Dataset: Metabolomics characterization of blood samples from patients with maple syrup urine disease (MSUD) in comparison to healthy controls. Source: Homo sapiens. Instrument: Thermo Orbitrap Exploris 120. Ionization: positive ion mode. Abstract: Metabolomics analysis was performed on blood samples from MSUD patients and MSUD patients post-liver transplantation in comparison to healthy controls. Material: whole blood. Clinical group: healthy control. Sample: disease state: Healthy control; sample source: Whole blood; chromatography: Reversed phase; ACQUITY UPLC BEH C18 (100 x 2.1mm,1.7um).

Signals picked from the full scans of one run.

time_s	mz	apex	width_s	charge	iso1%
101	245.138	2.2e5	5	-	-
101	794.320	2.2e5	4	-	-
101	339.142	2.0e5	5	-	-
101	881.333	1.8e5	2	-	-
101	592.289	1.7e5	3	-	-
101	474.676	8.6e5	3	2	53
101	310.201	7.7e5	3	-	-
101	658.301	7.5e5	4	1	34
101	312.217	5.8e5	2	-	-
101	211.144	4.5e5	3	-	-
101	220.097	4.4e5	3	-	-
101	619.273	3.3e5	1	-	-
101	294.101	3.1e5	4	-	-
101	203.085	3.1e5	6	-	-
101	568.325	2.9e5	4	-	-
101	447.199	2.5e5	5	-	-
101	211.096	2.1e5	6	-	-
101	181.086	1.9e5	9	-	-
101	172.097	1.8e5	4	-	-
101	572.263	1.6e5	4	-	-
101	618.306	1.1e6	4	1	29
101	135.081	9.6e5	3	-	-
101	337.105	6.0e5	3	-	-
101	660.317	5.7e5	4	1	34
101	111.519	5.3e5	10	-	-
101	476.242	4.5e5	3	-	-
101	425.215	3.9e5	11	-	-
101	123.055	3.7e5	11	-	-
101	273.167	2.7e5	3	-	-
101	315.143	2.4e5	4	-	-
101	295.115	2.1e5	4	-	-
101	690.327	2.1e5	4	-	-
101	311.148	2.0e5	8	-	-
101	229.107	1.7e5	2	-	-
101	594.304	1.6e5	2	-	-
101	351.141	1.6e5	5	-	-
102	302.233	7.8e5	2	-	-
102	552.293	4.0e5	5	-	-
102	260.149	3.8e5	4	-	-
102	243.123	3.3e5	5	-	-
102	281.139	3.2e5	8	-	-
102	251.185	3.1e5	4	-	-
102	558.248	2.6e5	5	-	-
102	265.104	2.1e5	3	-	-
102	207.102	1.5e5	6	-	-
102	315.080	4.6e5	4	-	-
102	474.227	4.5e5	3	-	-
102	620.322	3.9e5	3	-	-
102	129.055	3.7e5	3	-	-
102	391.150	3.3e5	3	-	-
102	182.081	2.9e5	3	-	-
102	119.086	2.6e5	6	-	-
102	576.294	2.2e5	7	-	-
102	169.122	2.2e5	5	-	-
102	195.102	2.1e5	9	-	-
102	153.091	2.0e5	10	-	-
102	197.551	1.6e5	1	-	-
102	502.222	1.1e6	3	1	26
102	301.118	6.5e5	3	-	-
102	240.087	5.0e5	3	-	-
102	279.033	3.6e5	2	-	-
102	255.123	3.3e5	6	-	-
102	222.076	3.2e5	3	-	-
102	209.117	3.0e5	9	-	-
102	456.332	2.6e5	4	-	-
102	155.107	2.5e5	13	-	-
102	297.133	2.4e5	7	-	-
102	99.014	2.3e5	6	-	-
102	199.096	2.3e5	5	-	-
102	309.131	2.2e5	4	-	-
102	112.520	1.9e5	3	-	-
102	175.511	1.3e5	2	-	-
103	441.246	6.5e5	4	-	-
103	333.144	4.9e5	4	-	-
103	350.233	3.8e5	3	-	-
103	329.159	3.7e5	10	-	-
103	225.112	3.5e5	6	-	-
103	137.133	2.8e5	3	-	-
103	431.204	2.8e5	5	-	-
103	246.243	2.6e5	2	-	-
103	302.160	2.2e5	6	-	-
103	285.133	1.8e5	7	-	-
103	341.158	1.8e5	5	-	-
103	201.112	1.8e5	4	-	-
103	353.158	1.7e5	7	-	-
103	395.168	1.7e5	5	-	-
103	426.248	1.6e5	10	-	-
103	478.258	1.6e5	2	-	-
103	301.165	1.6e5	5	-	-
103	294.062	1.5e5	2	-	-
103	439.194	1.5e5	4	-	-
103	100.076	1.5e5	21	-	-
103	314.233	1.4e6	3	1	19
103	346.009	6.7e5	13	-	-
103	227.128	4.8e5	9	-	-
103	310.075	2.5e5	2	-	-
103	241.143	2.5e5	9	-	-
103	650.332	2.3e5	2	-	-
103	272.149	2.3e5	3	-	-
103	221.117	2.2e5	7	-	-
103	292.065	2.2e5	2	-	-
103	355.175	2.0e5	7	-	-
103	217.180	1.9e5	3	-	-
103	158.976	1.6e5	1	-	-
103	158.986	1.5e5	15	-	-
103	409.183	1.5e5	4	-	-
103	258.134	1.4e5	2	-	-
103	251.103	1.2e6	3	-	-
103	261.127	1.2e6	3	-	-
103	235.092	8.0e5	10	-	-
103	615.180	5.2e5	3	-	-
103	933.002	4.2e5	8	-	-
103	269.139	3.9e5	7	-	-
103	257.138	3.2e5	6	-	-
103	458.348	1.8e5	2	-	-
103	237.113	1.8e5	2	-	-
103	115.076	1.7e5	5	-	-
103	387.238	1.6e5	5	-	-
103	453.210	1.4e5	6	-	-
103	274.165	7.1e5	4	-	-
103	409.220	5.1e5	5	-	-
103	433.219	3.4e5	6	-	-
103	199.169	3.4e5	4	-	-
103	328.248	2.9e5	2	-	-
103	141.091	2.6e5	9	-	-
103	181.122	2.4e5	12	-	-
103	383.206	1.9e5	9	-	-
103	566.309	1.8e5	3	-	-
103	544.269	1.8e5	2	-	-
103	365.157	1.7e5	8	-	-
103	173.071	1.4e5	2	-	-
104	288.181	3.0e5	6	-	-
104	213.112	3.0e5	6	-	-
104	404.264	2.7e5	12	-	-
104	435.235	2.5e5	9	-	-
104	279.120	2.3e5	4	-	-
104	346.186	2.2e5	7	-	-
104	337.162	2.0e5	7	-	-
104	526.258	2.0e5	2	-	-
104	327.180	1.9e5	8	-	-
104	592.325	1.9e5	7	-	-
104	348.202	1.7e5	7	-	-
104	411.200	1.5e5	4	-	-
104	199.133	1.4e5	7	-	-
104	177.091	1.3e5	2	-	-
104	276.144	1.3e5	2	-	-
104	550.278	5.6e5	6	-	-
104	110.522	4.9e5	4	-	-
104	672.317	3.4e5	4	1	41
104	309.227	2.8e5	3	-	-
104	115.964	2.8e5	15	-	-
104	127.112	2.5e5	6	-	-
104	332.170	2.4e5	6	-	-
104	323.146	2.3e5	7	-	-
104	325.164	2.0e5	8	-	-
104	229.143	1.6e5	3	-	-
104	381.152	1.6e5	3	-	-
104	421.183	1.2e5	5	-	-
104	373.200	1.1e5	3	-	-
104	632.321	5.5e5	5	1	31
104	239.128	4.0e5	7	-	-
104	109.101	3.8e5	4	-	-
104	932.942	3.8e5	2	-	-
104	674.332	2.8e5	4	-	-
104	223.133	2.4e5	10	-	-
104	360.202	2.3e5	9	-	-
104	269.175	2.1e5	11	-	-
104	304.175	2.1e5	7	-	-
104	212.165	2.0e5	3	-	-
104	286.165	1.9e5	6	-	-
104	339.180	1.8e5	9	-	-
104	580.325	1.8e5	3	-	-
104	158.060	1.7e5	5	-	-
104	411.237	1.6e5	8	-	-
104	331.209	1.5e5	2	-	-
104	455.226	1.5e5	5	-	-
104	259.154	1.4e5	2	-	-
104	293.136	1.3e5	4	-	-
104	451.193	1.3e5	2	-	-
104	120.026	1.2e5	5	-	-
104	254.139	8.9e5	3	-	-
104	180.065	5.8e5	3	-	-
104	439.230	4.9e5	6	-	-
104	302.196	4.7e5	5	-	-
104	211.133	4.3e5	10	-	-
104	257.222	3.6e5	3	-	-
104	253.144	3.2e5	10	-	-
104	407.204	3.1e5	8	-	-
104	271.154	2.4e5	8	-	-
104	167.107	2.4e5	8	-	-
104	313.164	2.3e5	6	-	-
104	381.189	2.2e5	8	-	-
104	207.159	2.0e5	4	-	-
104	367.173	2.0e5	8	-	-
104	331.129	1.9e5	4	-	-
104	363.216	1.9e5	5	-	-
104	330.264	1.9e5	2	-	-
104	304.212	1.7e5	7	-	-
104	230.175	1.6e5	2	-	-
104	335.146	1.5e5	4	-	-
104	455.204	1.3e5	5	-	-
104	371.206	1.2e5	4	-	-
105	205.122	7.3e5	4	-	-
105	367.209	6.3e5	6	1	18
105	342.264	5.4e5	3	-	-
105	604.327	3.9e5	3	-	-
105	327.217	3.7e5	4	-	-
105	345.227	3.1e5	4	-	-
105	179.107	3.0e5	8	-	-
105	332.207	2.9e5	7	-	-
105	146.060	2.6e5	3	-	-
105	216.196	2.5e5	3	-	-
105	235.133	2.2e5	6	-	-
105	196.097	2.1e5	2	-	-
105	428.264	1.8e5	6	-	-
105	291.195	1.7e5	7	-	-
105	177.127	1.6e5	8	-	-
105	402.212	1.4e5	5	-	-
105	276.180	1.3e5	3	-	-
105	383.183	1.2e5	2	-	-
105	183.078	3.8e5	3	-	-
105	193.122	2.4e5	12	-	-
105	388.233	2.3e5	9	-	-
105	163.133	2.2e5	3	-	-
105	379.173	2.1e5	7	-	-
105	171.102	2.0e5	9	-	-
105	399.238	1.9e5	9	-	-
105	437.251	1.8e5	5	-	-
105	397.184	1.7e5	6	-	-
105	323.185	1.7e5	11	-	-
105	342.191	1.6e5	6	-	-
105	494.192	1.4e5	3	-	-
105	388.196	1.4e5	4	-	-
105	274.274	8.7e5	3	-	-
105	333.206	3.9e5	11	-	-
105	343.211	3.0e5	15	-	-
105	434.275	2.9e5	5	-	-
105	510.283	2.7e5	3	-	-
105	255.113	2.7e5	7	-	-
105	297.170	2.4e5	9	-	-
105	881.223	2.0e5	2	-	-
105	290.196	1.9e5	5	-	-
105	395.205	1.6e5	7	-	-
105	390.212	1.6e5	7	-	-
105	353.196	1.5e5	7	-	-
105	139.112	1.5e5	6	-	-
105	207.124	1.4e5	3	-	-
105	270.170	1.3e5	2	-	-
105	185.115	1.2e5	4	-	-
106	552.330	8.2e5	4	1	28
106	110.522	6.2e5	1	-	-
106	395.242	2.6e5	7	-	-
106	381.227	2.5e5	11	-	-
106	251.164	2.1e5	14	-	-
106	112.520	2.1e5	4	-	-
106	249.149	1.9e5	8	-	-
106	933.119	1.8e5	7	-	-
106	351.178	1.7e5	8	-	-
106	418.244	1.6e5	8	-	-
106	393.188	1.6e5	7	-	-
106	267.123	1.6e5	5	-	-
106	399.201	1.4e5	4	-	-
106	349.162	1.4e5	3	-	-
106	357.206	1.3e5	8	-	-
106	352.220	1.3e5	6	-	-
106	349.258	1.3e5	1	-	-
106	605.330	1.3e5	1	-	-
106	446.238	1.1e5	2	-	-
106	165.127	1.1e5	2	-	-
106	368.280	3.5e5	3	-	-
106	174.012	2.3e5	7	-	-
106	390.285	1.6e5	8	-	-
106	358.186	1.6e5	5	-	-
106	328.176	1.4e5	2	-	-
106	151.112	1.4e5	7	-	-
106	177.087	1.3e5	5	-	-
106	244.154	1.2e5	3	-	-
106	361.222	1.1e5	4	-	-
106	244.191	9.1e5	4	-	-
106	393.225	5.1e5	6	-	-
106	442.353	3.5e5	3	-	-
106	438.321	3.5e5	3	-	-
106	285.170	3.2e5	6	-	-
106	402.249	3.2e5	9	-	-
106	197.117	2.5e5	10	-	-
106	578.309	2.4e5	8	-	-
106	432.259	2.3e5	8	-	-
106	450.322	1.9e5	4	-	-
106	372.202	1.8e5	8	-	-
106	386.217	1.7e5	7	-	-
106	295.153	1.7e5	5	-	-
106	329.196	1.5e5	3	-	-
106	293.175	1.4e5	4	-	-
106	432.296	1.4e5	14	-	-
106	241.180	1.1e5	2	-	-
106	344.280	9.0e5	3	1	19
106	226.180	8.6e5	4	1	17
106	283.154	3.6e5	9	-	-
106	388.269	3.3e5	11	-	-
106	195.138	3.1e5	12	-	-
106	317.211	2.8e5	13	-	-
106	347.221	2.3e5	11	-	-
106	376.233	2.3e5	7	-	-
106	230.248	2.3e5	3	-	-
106	551.282	2.0e5	7	-	-
106	417.224	1.9e5	7	-	-
106	266.173	1.8e5	3	-	-
106	185.117	1.6e5	7	-	-
106	446.275	1.4e5	11	-	-
106	409.198	1.4e5	5	-	-
106	614.182	1.3e5	2	-	-
106	392.228	1.1e5	3	-	-
107	335.222	7.8e5	8	1	24
107	466.316	7.2e5	4	1	28
107	348.274	5.7e5	3	1	21
107	351.216	5.5e5	11	-	-
107	337.237	3.6e5	8	-	-
107	318.191	3.3e5	9	-	-
107	346.222	3.1e5	6	-	-
107	360.238	3.0e5	8	-	-
107	347.160	2.8e5	4	-	-
107	265.144	2.3e5	7	-	-
107	341.196	2.1e5	9	-	-
107	348.238	1.9e5	6	-	-
107	307.152	1.8e5	4	-	-
107	416.228	1.7e5	7	-	-
107	379.248	1.5e5	8	-	-
107	272.186	1.4e5	6	-	-
107	397.258	1.0e5	1	-	-
107	370.295	3.9e5	3	-	-
107	383.243	3.8e5	9	-	-
107	369.227	3.7e5	9	-	-
107	344.207	3.0e5	10	-	-
107	330.228	2.9e5	8	-	-
107	358.222	2.9e5	7	-	-
107	255.159	2.5e5	9	-	-
107	374.217	2.5e5	8	-	-
107	83.060	2.2e5	10	-	-
107	320.207	2.1e5	5	-	-
107	314.196	2.0e5	8	-	-
107	309.170	1.7e5	8	-	-
107	207.138	1.7e5	11	-	-
107	379.210	1.5e5	8	-	-
107	356.207	1.5e5	4	-	-
107	425.252	1.3e5	6	-	-
107	462.306	1.2e5	5	-	-
107	418.280	1.0e6	4	1	23
107	386.254	5.1e5	8	1	22
107	401.253	4.1e5	9	-	-
107	156.991	3.7e5	15	-	-
107	330.191	2.9e5	6	-	-
107	300.181	2.5e5	6	-	-
107	933.235	2.5e5	3	-	-
107	512.335	2.4e5	3	-	-
107	171.149	2.1e5	15	-	-
107	225.149	1.9e5	12	-	-
107	183.138	1.7e5	16	-	-
107	369.263	1.5e5	12	-	-
107	295.154	1.5e5	3	-	-
107	440.213	1.4e5	3	-	-
107	356.280	1.2e5	3	-	-
107	371.242	1.2e5	5	-	-
107	428.228	1.1e5	3	-	-
107	460.255	1.0e5	2	-	-
107	387.274	5.6e5	6	1	24
107	391.209	5.1e5	6	-	-
107	365.232	4.6e5	12	-	-
107	99.014	2.9e5	2	-	-
107	365.194	2.4e5	9	-	-
107	281.175	1.9e5	11	-	-
107	359.221	1.6e5	10	-	-
107	318.227	1.6e5	7	-	-
107	465.246	1.5e5	8	-	-
107	302.305	1.4e5	3	-	-
107	313.201	1.3e5	7	-	-
107	277.180	1.1e5	4	-	-
107	103.050	1.1e5	2	-	-
108	423.235	1.5e6	5	1	23
108	350.254	3.7e5	4	-	-
108	422.311	3.4e5	4	-	-
108	430.244	1.8e5	10	-	-
108	215.164	1.5e5	3	-	-
108	245.211	1.5e5	5	-	-
108	479.226	1.4e5	7	-	-
108	406.288	1.2e5	2	-	-
108	100.510	5.1e5	16	-	-
108	346.259	2.4e5	9	-	-
108	316.212	2.4e5	8	-	-
108	400.233	2.1e5	6	-	-
108	397.222	1.6e5	8	-	-
108	363.177	1.6e5	4	-	-
108	117.960	1.3e5	2	-	-
108	446.311	4.6e5	5	-	-
108	267.159	3.9e5	9	-	-
108	237.149	2.6e5	11	-	-
108	374.254	2.4e5	7	-	-
108	197.154	2.4e5	9	-	-
108	299.185	2.3e5	6	-	-
108	362.217	2.3e5	8	-	-
108	112.520	2.2e5	4	-	-
